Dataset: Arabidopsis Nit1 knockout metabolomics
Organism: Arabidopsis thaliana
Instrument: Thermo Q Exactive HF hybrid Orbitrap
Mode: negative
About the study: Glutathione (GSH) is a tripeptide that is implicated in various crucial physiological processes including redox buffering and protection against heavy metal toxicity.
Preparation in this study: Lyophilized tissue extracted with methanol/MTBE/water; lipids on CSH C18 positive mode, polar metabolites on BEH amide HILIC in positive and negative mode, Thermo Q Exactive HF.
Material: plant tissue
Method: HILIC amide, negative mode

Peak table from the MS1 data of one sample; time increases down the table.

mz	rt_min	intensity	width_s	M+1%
181.0170	6.61	2.7e5	5	-
441.0935	6.61	2.6e5	2	-
367.0938	6.62	1.3e6	3	22
220.0284	6.62	9.2e5	3	-
70.9448	6.62	7.6e5	2	-
139.9979	6.62	4.2e5	3	-
82.9707	6.62	2.9e5	3	-
337.1045	6.62	3.6e6	3	16
80.9736	6.62	7.3e5	3	-
163.0240	6.62	6.1e5	4	-
219.0144	6.62	6.0e5	4	-
215.0325	6.62	5.3e5	5	-
373.0811	6.62	5.1e5	3	-
179.0377	6.62	3.6e5	6	-
385.1146	6.62	2.6e5	2	-
514.1311	6.63	6.4e5	2	24
478.1546	6.63	5.8e5	2	-
475.0651	6.64	1.4e6	3	24
70.9448	6.64	6.0e5	2	-
176.0107	6.64	5.4e5	3	-
731.1976	6.64	5.2e5	2	40
395.0989	6.64	3.2e5	3	-
439.0888	6.64	3.1e5	2	-
233.0454	6.64	2.8e5	2	-
144.8687	6.64	2.7e5	4	-
92.9268	6.65	3.2e6	4	-
208.9343	6.65	2.1e6	4	-
112.9868	6.65	1.9e6	6	-
91.0024	6.65	1.8e6	3	-
85.0283	6.65	1.3e6	2	-
210.9308	6.65	1.1e6	3	-
182.0313	6.65	7.7e5	5	-
164.8386	6.65	7.2e5	6	-
147.0289	6.65	6.9e5	5	-
385.0415	6.65	6.6e5	2	18
233.0963	6.65	6.3e5	2	-
101.0232	6.65	6.0e5	12	-
179.1070	6.65	5.0e5	3	-
198.0225	6.65	4.9e5	2	-
389.1238	6.65	4.1e5	4	-
96.9684	6.65	3.6e5	4	-
146.8658	6.65	3.0e5	3	-
194.9054	6.65	2.8e5	4	-
129.0182	6.65	3.9e6	6	5
111.0076	6.65	3.4e6	3	5
164.8353	6.65	3.1e6	6	-
71.0125	6.65	1.9e6	3	-
145.0132	6.65	1.8e6	6	8
175.0241	6.65	1.6e6	6	-
214.9961	6.65	1.6e6	6	-
161.0447	6.65	1.5e6	5	-
239.0672	6.65	1.1e6	2	-
427.1612	6.65	9.4e5	5	26
190.0349	6.65	8.9e5	2	-
775.1878	6.65	8.7e5	2	-
108.9008	6.65	7.9e5	5	-
233.0303	6.65	7.6e5	3	-
204.0298	6.65	7.6e5	2	-
158.0450	6.65	7.0e5	8	-
535.1462	6.65	6.9e5	2	28
226.0122	6.65	6.7e5	5	-
110.8978	6.65	6.2e5	4	-
115.0025	6.65	6.0e5	6	-
132.0444	6.65	5.7e5	2	-
170.8324	6.65	5.7e5	3	-
176.0743	6.65	5.6e5	2	-
216.9933	6.65	4.8e5	6	-
83.0126	6.65	4.8e5	6	-
109.0284	6.65	4.6e5	2	-
120.0113	6.65	4.6e5	4	-
471.1510	6.65	4.3e5	5	29
120.9954	6.65	4.3e5	3	-
647.1217	6.65	4.0e5	5	29
245.0068	6.65	4.0e5	6	-
353.1721	6.65	3.8e5	2	-
252.0080	6.65	3.7e5	2	-
96.9209	6.65	3.6e5	4	-
646.1274	6.65	3.4e5	5	-
149.0234	6.65	3.3e5	5	-
135.0288	6.65	3.3e5	2	-
551.1780	6.65	3.2e5	2	-
338.0888	6.65	3.2e5	2	-
321.1557	6.65	2.9e5	2	-
196.9852	6.65	2.8e5	2	-
189.0763	6.65	2.7e5	5	-
288.9082	6.65	2.7e5	1	-
188.0922	6.65	2.7e5	6	-
125.0233	6.65	2.6e5	2	-
247.0041	6.65	2.6e5	2	-
72.9918	6.66	3.6e6	5	-
345.0829	6.66	3.2e6	2	18
257.8193	6.66	2.2e6	2	-
149.0446	6.66	1.7e6	2	-
259.0824	6.66	1.7e6	2	14
85.0282	6.66	1.2e6	2	-
153.8676	6.66	1.0e6	5	-
172.0066	6.66	8.2e5	2	-
259.8163	6.66	8.0e5	5	-
155.8647	6.66	6.8e5	9	-
277.1228	6.66	6.2e5	2	-
317.1008	6.66	5.7e5	2	-
183.0293	6.66	4.7e5	2	-
341.0882	6.66	4.4e5	2	-
257.0416	6.66	4.2e5	2	-
319.0308	6.66	4.2e5	6	-
493.1190	6.66	3.8e5	1	-
293.0704	6.66	3.3e5	2	-
303.0360	6.66	2.9e5	3	-
166.8323	6.66	2.8e5	4	-
540.1730	6.66	2.8e5	2	-
255.8222	6.67	2.1e6	5	-
408.0787	6.67	1.7e6	3	17
321.0384	6.67	1.6e6	3	14
201.8015	6.67	9.9e5	5	-
540.1398	6.67	7.2e5	2	-
567.1210	6.67	4.7e5	1	-
108.0201	6.67	3.8e5	2	-
519.0994	6.67	3.7e5	2	-
241.0465	6.67	3.7e5	5	-
413.0577	6.67	3.4e5	2	-
691.1739	6.67	1.2e6	2	29
205.8392	6.67	7.5e5	3	-
207.8364	6.67	7.0e5	3	-
124.0393	6.67	6.7e5	3	-
537.1103	6.67	6.5e5	2	-
507.0995	6.67	5.1e5	2	-
193.8150	6.67	4.7e5	5	-
179.8397	6.67	3.7e5	3	-
337.0700	6.67	3.3e5	2	-
144.0292	6.67	3.1e5	5	-
186.0402	6.67	3.0e5	3	-
631.1527	6.68	3.4e6	2	29
477.0890	6.68	2.0e6	3	22
480.1185	6.68	7.8e5	2	17
108.0206	6.68	5.8e5	2	-
231.9315	6.68	5.3e5	4	-
71.2650	6.68	5.0e5	4	-
445.9035	6.68	4.3e5	3	-
447.9005	6.68	4.2e5	3	12
625.1420	6.68	3.2e5	2	14
263.1170	6.68	3.0e5	3	-
152.0104	6.68	3.0e5	3	-
71.2663	6.68	2.8e5	3	-
151.0602	6.69	2.1e6	3	6
348.0574	6.69	2.0e6	3	14
197.0661	6.69	9.6e5	3	-
152.0014	6.69	4.5e5	2	-
459.0785	6.69	2.6e5	3	-
91.0024	6.70	1.9e6	7	-
254.0154	6.71	2.4e6	5	7
99.0075	6.71	1.1e6	2	-
358.9945	6.71	3.9e5	2	-
236.0046	6.71	3.8e5	5	-
108.9007	6.71	3.2e5	1	-
181.8368	6.71	2.7e5	3	-
124.9903	6.71	6.1e5	2	-
321.0915	6.71	3.6e5	2	15
135.9199	6.71	3.5e5	2	-
110.8978	6.71	3.3e5	2	-
386.0136	6.71	3.2e5	2	-
133.0496	6.72	2.1e6	4	5
162.9390	6.72	3.2e5	2	-
141.0659	6.73	3.7e6	2	7
463.0492	6.73	7.7e5	3	21
118.9296	6.73	5.5e5	2	-
219.0143	6.74	7.8e5	2	6
377.0449	6.74	4.1e5	1	-
145.9488	6.74	3.5e5	2	-
124.9903	6.74	1.1e6	3	1
584.1631	6.74	6.1e5	2	29
253.0021	6.74	3.3e5	2	14
233.0777	6.75	2.8e6	3	9
203.0821	6.75	6.1e5	2	10
287.0442	6.75	2.7e5	2	-
143.0452	6.76	1.5e6	3	6
164.0709	6.77	2.8e6	3	10
248.0331	6.77	8.8e5	3	13
739.2111	6.79	8.1e5	2	34
378.2038	6.79	5.2e5	2	18
128.9524	6.81	8.6e5	3	-
343.1070	6.81	4.0e5	3	15
128.9499	6.83	3.2e5	9	-
128.9537	6.84	7.9e5	2	-
287.0828	6.84	4.3e5	2	-
339.1086	6.85	3.0e5	4	20
128.9839	6.86	8.4e5	4	-
128.9305	6.88	1.0e6	2	-
130.0861	6.90	6.1e5	3	-
478.0885	6.90	5.1e5	2	23
562.0501	6.90	2.6e5	2	-
300.8780	6.91	4.4e5	6	-
468.8015	6.91	4.0e5	6	-
636.7256	6.91	2.6e5	4	-
632.7288	6.92	2.1e6	6	10
716.6907	6.92	1.0e6	5	15
800.6524	6.92	5.3e5	8	-
384.8397	6.92	4.4e5	7	-
552.7636	6.92	4.2e5	4	-
802.6509	6.92	3.8e5	6	13
74.2202	6.92	3.3e5	7	-
